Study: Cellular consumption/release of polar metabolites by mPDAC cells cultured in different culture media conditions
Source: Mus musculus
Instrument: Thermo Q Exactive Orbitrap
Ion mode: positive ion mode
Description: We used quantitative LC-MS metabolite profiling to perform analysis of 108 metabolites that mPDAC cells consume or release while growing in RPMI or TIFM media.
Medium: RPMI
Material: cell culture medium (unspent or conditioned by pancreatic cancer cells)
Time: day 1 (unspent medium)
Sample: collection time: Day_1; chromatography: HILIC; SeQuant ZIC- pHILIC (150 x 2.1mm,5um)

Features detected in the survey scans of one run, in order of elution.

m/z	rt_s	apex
205.128	496	1.9e5
224.112	496	1.8e5
129.103	496	1.3e5
159.508	496	1.1e5
182.096	496	1.1e5
260.059	496	1.0e5
173.129	496	7.0e4
259.191	496	6.8e4
286.046	496	6.5e4
638.332	496	6.4e4
214.108	496	6.3e4
121.065	496	5.4e4
291.169	497	5.7e5
362.026	497	5.0e5
182.075	497	2.5e5
159.567	497	1.6e5
200.165	497	1.2e5
495.137	497	9.5e4
405.201	497	9.5e4
384.008	497	8.3e4
204.064	497	6.8e4
228.124	497	6.7e4
138.067	497	6.0e4
97.533	497	5.2e4
86.060	499	3.5e5
267.119	499	3.4e5
166.108	499	2.8e5
188.071	499	8.6e4
221.114	499	7.6e4
145.986	499	6.8e4
106.075	499	6.5e4
213.143	499	5.9e4
215.095	500	1.1e5
280.140	500	1.0e5
130.060	500	8.0e4
202.108	500	4.8e4
305.177	501	4.2e5
250.140	501	2.2e5
249.137	501	1.3e5
224.134	501	8.9e4
